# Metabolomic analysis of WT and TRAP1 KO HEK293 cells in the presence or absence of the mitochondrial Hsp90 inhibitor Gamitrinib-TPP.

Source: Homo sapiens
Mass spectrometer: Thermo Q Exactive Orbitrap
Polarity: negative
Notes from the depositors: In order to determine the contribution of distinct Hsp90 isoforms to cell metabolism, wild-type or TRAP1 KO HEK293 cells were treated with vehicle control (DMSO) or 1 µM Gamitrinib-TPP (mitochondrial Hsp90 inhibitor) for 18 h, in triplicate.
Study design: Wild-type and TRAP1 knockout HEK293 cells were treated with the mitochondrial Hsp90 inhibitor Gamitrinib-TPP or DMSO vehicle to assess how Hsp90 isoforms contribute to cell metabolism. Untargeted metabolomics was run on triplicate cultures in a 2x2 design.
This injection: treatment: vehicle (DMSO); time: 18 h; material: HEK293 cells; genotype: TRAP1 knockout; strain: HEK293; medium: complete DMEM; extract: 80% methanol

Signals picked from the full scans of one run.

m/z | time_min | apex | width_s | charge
488.878 | 12.82 | 4.2e5 | 19 | -
510.859 | 12.82 | 3.9e5 | 34 | -
194.956 | 12.84 | 3.8e5 | 24 | -
196.895 | 12.86 | 5.6e5 | 35 | -
156.991 | 12.86 | 5.1e5 | 440 | -
141.017 | 12.88 | 3.8e6 | 10 | -
89.024 | 12.88 | 3.8e6 | 30 | -
96.973 | 12.88 | 3.8e5 | 18 | -
135.945 | 12.93 | 8.2e5 | 27 | 1
259.022 | 12.95 | 1.4e6 | 21 | 1
357.000 | 12.95 | 6.6e5 | 19 | 1
96.973 | 12.97 | 3.5e5 | 18 | -
412.883 | 12.99 | 1.2e6 | 39 | -
96.970 | 13.01 | 4.3e7 | 21 | -
78.959 | 13.06 | 2.3e6 | 22 | -
334.880 | 13.14 | 1.8e6 | 39 | -
145.014 | 13.17 | 6.0e6 | 14 | 1
101.024 | 13.17 | 1.4e6 | 53 | 1
242.991 | 13.17 | 3.4e5 | 14 | -
394.846 | 13.19 | 4.1e5 | 22 | 1
112.986 | 13.23 | 6.8e5 | 358 | -
308.099 | 13.27 | 2.6e6 | 14 | 1
406.076 | 13.27 | 1.4e6 | 14 | 1
146.046 | 13.30 | 2.9e6 | 4 | -
174.041 | 13.30 | 1.4e6 | 5 | -
242.080 | 13.30 | 4.7e5 | 6 | -
117.019 | 13.30 | 4.6e5 | 345 | -
145.062 | 13.30 | 4.1e5 | 4 | -
210.029 | 13.30 | 4.0e5 | 5 | -
132.030 | 13.30 | 3.6e5 | 6 | -
141.017 | 13.32 | 4.5e6 | 27 | -
114.020 | 13.32 | 6.8e5 | 374 | -
89.025 | 13.34 | 3.5e6 | 5 | -
230.991 | 13.34 | 6.9e5 | 17 | -
98.025 | 13.34 | 4.4e5 | 392 | -
133.009 | 13.34 | 3.7e5 | 16 | 1
184.002 | 13.36 | 4.1e5 | 17 | -
133.014 | 13.38 | 5.1e7 | 17 | 1
143.108 | 13.38 | 5.1e5 | 25 | -
115.004 | 13.43 | 2.5e6 | 19 | 1
97.041 | 13.43 | 6.1e5 | 356 | -
168.991 | 13.45 | 7.6e5 | 18 | -
236.988 | 13.49 | 3.9e5 | 21 | -
316.954 | 13.49 | 3.7e5 | 21 | 1
227.015 | 13.51 | 3.4e5 | 490 | -
565.051 | 13.55 | 4.9e6 | 13 | 1
259.023 | 13.55 | 1.6e6 | 15 | 1
357.000 | 13.55 | 5.2e5 | 13 | 1
78.959 | 13.58 | 1.1e6 | 22 | -
252.491 | 13.58 | 3.4e5 | 15 | -
505.989 | 13.60 | 1.1e7 | 15 | 1
426.023 | 13.60 | 1.6e6 | 15 | 1
263.475 | 13.60 | 1.0e6 | 15 | 2
293.486 | 13.60 | 5.8e5 | 15 | 2
625.955 | 13.60 | 3.9e5 | 19 | -
603.969 | 13.60 | 3.5e5 | 14 | 1
587.982 | 13.60 | 3.4e5 | 15 | 1
217.003 | 13.62 | 4.8e5 | 22 | 1
527.971 | 13.62 | 4.2e5 | 19 | 1
254.914 | 13.64 | 3.9e6 | 34 | -
236.903 | 13.66 | 5.0e5 | 32 | -
314.880 | 13.68 | 2.1e6 | 26 | -
374.847 | 13.68 | 4.9e5 | 21 | 1
402.995 | 13.72 | 3.2e6 | 16 | 1
137.941 | 13.72 | 3.8e5 | 29 | -
96.970 | 13.77 | 7.5e6 | 25 | -
89.025 | 13.77 | 3.3e6 | 21 | -
135.945 | 13.83 | 9.8e5 | 29 | -
175.036 | 13.86 | 5.0e6 | 14 | 1
141.017 | 13.86 | 4.6e6 | 38 | -
132.030 | 13.86 | 2.0e6 | 14 | 1
152.986 | 13.86 | 6.2e5 | 18 | -
330.902 | 13.92 | 1.1e6 | 44 | -
174.947 | 13.94 | 5.8e6 | 59 | -
312.891 | 13.94 | 1.0e6 | 44 | -
246.062 | 13.99 | 9.4e5 | 22 | 1
234.914 | 14.01 | 1.5e6 | 47 | -
272.000 | 14.01 | 8.8e5 | 18 | 1
402.011 | 14.03 | 3.8e5 | 17 | 1
338.067 | 14.03 | 3.7e5 | 13 | 1
611.151 | 14.07 | 2.9e6 | 14 | 1
305.069 | 14.07 | 2.3e6 | 14 | 2
252.925 | 14.10 | 3.1e6 | 54 | -
146.046 | 14.10 | 4.0e5 | 39 | -
262.963 | 14.12 | 8.9e5 | 21 | -
348.912 | 14.12 | 4.8e5 | 43 | 1
184.986 | 14.16 | 6.6e6 | 20 | 1
340.941 | 14.16 | 4.3e5 | 20 | 1
96.970 | 14.18 | 5.4e6 | 25 | -
141.017 | 14.18 | 4.6e6 | 14 | -
226.942 | 14.18 | 6.3e5 | 16 | -
440.133 | 14.27 | 6.7e5 | 16 | 1
141.017 | 14.29 | 4.8e6 | 20 | -
89.025 | 14.29 | 3.3e6 | 14 | -
489.077 | 14.29 | 5.5e5 | 14 | 1
303.084 | 14.38 | 1.5e7 | 16 | 1
401.061 | 14.38 | 3.0e6 | 16 | 1
285.073 | 14.38 | 2.7e6 | 16 | 1
461.028 | 14.38 | 4.9e5 | 16 | 1
443.017 | 14.38 | 4.7e5 | 16 | 1
607.178 | 14.38 | 4.1e5 | 13 | 1
96.970 | 14.51 | 4.2e6 | 16 | -
261.073 | 14.51 | 2.8e6 | 12 | 1
168.981 | 14.53 | 7.4e5 | 17 | 1
96.960 | 14.55 | 3.8e6 | 5 | -
247.057 | 14.55 | 8.6e5 | 12 | 1
401.051 | 14.58 | 7.3e5 | 9 | 1
88.988 | 14.64 | 1.1e6 | 28 | 1
174.938 | 14.66 | 3.5e6 | 8 | -
244.953 | 14.66 | 9.6e5 | 22 | -
166.975 | 14.69 | 2.8e6 | 18 | 1
78.959 | 14.69 | 7.4e5 | 26 | -
89.025 | 14.71 | 3.3e6 | 33 | -
264.943 | 14.71 | 2.9e6 | 12 | 1
216.919 | 14.71 | 4.1e5 | 20 | -
272.915 | 14.71 | 3.7e5 | 18 | -
176.927 | 14.71 | 3.6e5 | 12 | -
96.960 | 14.73 | 1.2e7 | 17 | 1
216.910 | 14.73 | 7.9e5 | 14 | -
194.928 | 14.75 | 1.1e7 | 12 | 1
174.938 | 14.75 | 3.8e6 | 9 | -
254.904 | 14.77 | 3.6e5 | 17 | -
482.962 | 14.82 | 2.4e6 | 18 | 1
402.995 | 14.82 | 7.5e5 | 17 | 1
252.915 | 14.84 | 1.2e6 | 21 | -
138.971 | 14.84 | 8.0e5 | 20 | -
270.926 | 14.86 | 2.2e6 | 26 | -
348.903 | 14.86 | 8.2e5 | 26 | 1
135.945 | 14.95 | 5.1e5 | 14 | -
174.947 | 14.97 | 4.1e6 | 83 | -
96.970 | 14.97 | 3.6e6 | 21 | -
234.914 | 14.97 | 1.0e6 | 21 | -
254.914 | 14.99 | 5.9e5 | 25 | -
141.017 | 15.04 | 4.9e6 | 30 | -
89.025 | 15.08 | 3.4e6 | 22 | -
423.126 | 15.08 | 3.5e5 | 16 | 1
481.978 | 15.10 | 6.8e5 | 18 | 1
372.971 | 15.12 | 8.4e5 | 25 | 1
294.994 | 15.12 | 7.1e5 | 28 | 1
191.020 | 15.19 | 4.3e7 | 25 | 1
87.009 | 15.21 | 1.3e6 | 341 | -
87.020 | 15.21 | 5.0e5 | 370 | -
173.009 | 15.23 | 1.3e6 | 17 | 1
111.009 | 15.23 | 1.1e6 | 26 | -
166.994 | 15.23 | 1.0e6 | 37 | -
96.970 | 15.26 | 3.3e6 | 13 | -
129.020 | 15.26 | 5.8e5 | 20 | -
338.989 | 15.30 | 1.3e6 | 28 | 1
89.025 | 15.32 | 3.2e6 | 7 | -
89.025 | 15.43 | 3.1e6 | 5 | -
306.077 | 15.47 | 3.4e5 | 143 | -
422.088 | 15.56 | 5.9e5 | 14 | 1
304.079 | 15.58 | 8.8e5 | 14 | 1
127.015 | 15.61 | 9.0e5 | 61 | -
330.902 | 15.63 | 7.4e5 | 62 | 1
89.025 | 15.74 | 3.4e6 | 26 | -
135.945 | 15.85 | 4.9e5 | 58 | -
252.925 | 15.87 | 2.1e6 | 84 | -
312.892 | 15.87 | 6.9e5 | 58 | -
521.984 | 15.87 | 3.9e5 | 24 | 1
146.046 | 15.91 | 4.3e5 | 67 | -
96.970 | 15.94 | 2.8e6 | 17 | -
204.034 | 16.29 | 5.9e5 | 25 | -
248.024 | 16.31 | 1.4e6 | 24 | 1
94.981 | 16.31 | 5.0e5 | 370 | -
145.098 | 16.44 | 4.7e6 | 29 | 1
319.064 | 16.46 | 1.1e6 | 34 | -
210.932 | 16.48 | 5.4e5 | 67 | -
154.948 | 16.48 | 3.7e5 | 8 | -
127.015 | 16.51 | 8.7e5 | 30 | -
227.102 | 16.51 | 4.6e5 | 32 | -
166.994 | 16.53 | 9.8e5 | 34 | -
208.935 | 16.59 | 1.3e6 | 65 | -
154.948 | 16.59 | 3.7e5 | 9 | -
127.015 | 16.79 | 8.8e5 | 16 | -
173.104 | 16.81 | 2.1e6 | 8 | -
172.958 | 16.90 | 4.9e6 | 213 | -
166.994 | 16.90 | 9.5e5 | 8 | -
173.958 | 16.90 | 5.1e5 | 211 | -
154.948 | 16.94 | 3.8e5 | 16 | -
174.955 | 16.96 | 3.5e5 | 205 | -
173.104 | 16.99 | 3.3e6 | 22 | 1
89.025 | 16.99 | 3.2e6 | 14 | -
232.979 | 16.99 | 1.1e6 | 211 | -
255.108 | 17.03 | 4.6e5 | 27 | -
89.025 | 17.16 | 3.1e6 | 8 | -
116.929 | 17.22 | 2.0e6 | 47 | -
89.025 | 17.25 | 3.4e6 | 14 | -
194.906 | 17.27 | 8.3e6 | 34 | -
272.884 | 17.27 | 1.8e6 | 31 | -
195.906 | 17.27 | 1.4e6 | 33 | 1
192.912 | 17.27 | 4.3e5 | 33 | -
273.883 | 17.27 | 4.1e5 | 31 | 1
196.904 | 17.27 | 3.7e5 | 31 | -
141.017 | 17.29 | 5.8e6 | 143 | -
342.045 | 17.40 | 6.8e5 | 14 | 1
320.063 | 17.42 | 1.3e7 | 17 | 1
302.052 | 17.42 | 3.4e6 | 17 | 1
89.025 | 17.46 | 3.3e6 | 18 | -
166.994 | 17.46 | 9.5e5 | 62 | -
127.015 | 17.46 | 9.1e5 | 44 | -
127.015 | 17.75 | 9.3e5 | 25 | -
112.937 | 17.75 | 3.5e5 | 18 | -
89.025 | 17.79 | 3.3e6 | 25 | -
330.902 | 17.79 | 3.4e5 | 82 | -
127.015 | 18.17 | 8.5e5 | 12 | -
154.948 | 18.17 | 3.7e5 | 16 | -
166.994 | 18.23 | 9.3e5 | 48 | -
127.015 | 18.23 | 8.7e5 | 16 | -
89.025 | 18.28 | 3.2e6 | 15 | -
232.925 | 18.28 | 6.2e5 | 93 | -
135.945 | 18.37 | 5.5e5 | 85 | -
406.903 | 18.50 | 6.4e5 | 99 | -
89.025 | 18.56 | 3.0e6 | 9 | -
154.948 | 18.56 | 3.4e5 | 5 | -
179.014 | 18.87 | 7.5e5 | 164 | -
99.006 | 18.87 | 4.9e5 | 228 | -
223.020 | 18.87 | 3.4e5 | 215 | -
89.025 | 18.90 | 3.4e6 | 9 | -
89.025 | 18.96 | 3.2e6 | 5 | -
127.015 | 18.96 | 9.6e5 | 30 | -
166.994 | 18.96 | 9.2e5 | 11 | -
121.031 | 18.96 | 5.6e5 | 437 | -
133.014 | 20.82 | 3.4e5 | 5 | -
141.017 | 20.84 | 5.5e5 | 12 | 1
117.020 | 20.86 | 8.1e5 | 7 | 1
83.025 | 21.09 | 3.9e5 | 5 | 1
155.002 | 21.09 | 3.8e5 | 7 | -
75.009 | 21.23 | 3.4e5 | 12 | -
75.009 | 21.44 | 4.1e5 | 8 | -
155.002 | 21.50 | 3.9e5 | 10 | -
96.970 | 21.50 | 3.5e5 | 9 | -
85.004 | 21.52 | 9.1e5 | 4 | -
99.020 | 21.52 | 7.5e5 | 4 | -
106.041 | 21.52 | 7.0e5 | 5 | -
92.025 | 21.52 | 6.6e5 | 4 | -
133.014 | 21.52 | 6.1e5 | 4 | -
72.993 | 21.52 | 6.0e5 | 4 | -
114.020 | 21.52 | 5.9e5 | 8 | -
103.004 | 21.52 | 5.7e5 | 4 | -
97.041 | 21.52 | 5.4e5 | 5 | -
84.009 | 21.52 | 5.3e5 | 4 | -
96.009 | 21.52 | 5.1e5 | 4 | -
102.020 | 21.52 | 4.8e5 | 8 | -
108.020 | 21.52 | 4.6e5 | 4 | 1
95.025 | 21.52 | 4.6e5 | 5 | -
107.025 | 21.52 | 4.6e5 | 5 | -
126.965 | 21.52 | 4.2e5 | 5 | -
90.010 | 21.52 | 4.1e5 | 4 | -
88.988 | 21.52 | 4.0e5 | 4 | -
122.036 | 21.52 | 3.9e5 | 5 | -
93.009 | 21.52 | 3.9e5 | 5 | -
86.025 | 21.52 | 3.7e5 | 4 | -
88.004 | 21.52 | 3.5e5 | 4 | -
100.004 | 21.52 | 3.5e5 | 4 | -
165.986 | 21.56 | 2.2e6 | 8 | -
99.020 | 21.61 | 8.1e5 | 9 | -
92.025 | 21.61 | 6.7e5 | 9 | -
111.020 | 21.61 | 6.1e5 | 12 | -
103.004 | 21.61 | 5.6e5 | 9 | -
96.009 | 21.61 | 5.6e5 | 9 | -
84.009 | 21.61 | 5.2e5 | 9 | -
155.002 | 21.61 | 4.6e5 | 5 | -
86.025 | 21.61 | 4.4e5 | 9 | -
103.015 | 21.61 | 4.1e5 | 5 | -
100.004 | 21.61 | 4.0e5 | 9 | -
91.030 | 21.61 | 3.4e5 | 9 | -
72.993 | 21.67 | 5.6e5 | 10 | -
88.988 | 21.67 | 3.7e5 | 10 | -
133.014 | 21.71 | 1.4e6 | 13 | 1
117.019 | 21.71 | 1.2e6 | 17 | 1
384.972 | 21.71 | 6.3e5 | 15 | 1
141.017 | 21.71 | 6.1e5 | 6 | 1
172.958 | 21.71 | 4.2e5 | 6 | -
